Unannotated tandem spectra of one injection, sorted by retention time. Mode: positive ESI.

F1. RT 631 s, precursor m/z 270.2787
88.0701 = 194; 110.0883 = 142; 158.1452 = 153; 193.1417 = 72; 196.1513 = 92; 209.9427 = 78; 211.1330 = 212; 228.2624 = 999; 253.3032 = 379; 261.2782 = 89

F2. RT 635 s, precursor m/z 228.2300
100.0875 = 37; 109.0975 = 29; 129.0721 = 31; 169.0972 = 63; 175.1390 = 359; 181.1145 = 36; 187.0117 = 27; 193.1947 = 999; 210.1194 = 190; 211.1523 = 996

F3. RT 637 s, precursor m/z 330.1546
145.1167 = 91; 186.0138 = 287; 207.1491 = 67; 255.3069 = 42; 270.2012 = 108; 298.3212 = 421; 311.2167 = 81; 312.2893 = 115; 313.2855 = 115; 330.1584 = 999

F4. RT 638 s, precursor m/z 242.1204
169.1368 = 105; 171.1271 = 123; 182.0443 = 768; 183.0935 = 225; 189.1871 = 415; 196.0360 = 121; 200.1437 = 193; 207.1837 = 999; 224.1919 = 488; 225.1137 = 939

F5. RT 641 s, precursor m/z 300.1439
168.1355 = 42; 199.0040 = 85; 228.0576 = 91; 240.0878 = 145; 254.1830 = 67; 258.7295 = 94; 264.1518 = 76; 272.1045 = 62; 282.2086 = 272; 283.2796 = 999

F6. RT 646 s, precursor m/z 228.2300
88.1038 = 165; 101.1341 = 43; 116.1462 = 133; 168.1858 = 59; 170.0681 = 88; 175.1100 = 448; 193.1885 = 988; 200.1503 = 111; 210.2029 = 499; 211.2198 = 999

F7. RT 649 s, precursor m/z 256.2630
109.1242 = 162; 121.0732 = 166; 135.0524 = 171; 156.1576 = 118; 158.0839 = 127; 196.1231 = 218; 197.9639 = 95; 220.1405 = 129; 238.2755 = 999; 239.1292 = 865

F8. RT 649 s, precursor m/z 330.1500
186.0675 = 35; 298.3569 = 32; 311.3012 = 139; 312.3195 = 999; 313.2783 = 158

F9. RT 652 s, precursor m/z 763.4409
209.0446 = 55; 209.9510 = 61; 229.8660 = 54; 399.4638 = 55; 413.3574 = 52; 424.1931 = 66; 514.1564 = 56; 544.3204 = 53; 579.3777 = 123; 763.4442 = 999

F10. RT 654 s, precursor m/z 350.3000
115.1454 = 44; 143.0769 = 62; 144.1445 = 41; 171.0837 = 999; 218.1052 = 933; 320.3067 = 20; 332.3211 = 46

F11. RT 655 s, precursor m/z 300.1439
135.1703 = 128; 163.0934 = 87; 168.1322 = 81; 239.9552 = 226; 241.0822 = 156; 244.1092 = 153; 254.2611 = 84; 256.2195 = 88; 282.1808 = 272; 283.2551 = 999

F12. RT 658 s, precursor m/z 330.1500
100.1229 = 306; 101.1273 = 163; 186.1707 = 68; 255.2165 = 209; 256.2185 = 999; 257.1973 = 124; 311.3307 = 58; 312.3043 = 498; 313.3264 = 91

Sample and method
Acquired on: LTQ Velos ETD
Study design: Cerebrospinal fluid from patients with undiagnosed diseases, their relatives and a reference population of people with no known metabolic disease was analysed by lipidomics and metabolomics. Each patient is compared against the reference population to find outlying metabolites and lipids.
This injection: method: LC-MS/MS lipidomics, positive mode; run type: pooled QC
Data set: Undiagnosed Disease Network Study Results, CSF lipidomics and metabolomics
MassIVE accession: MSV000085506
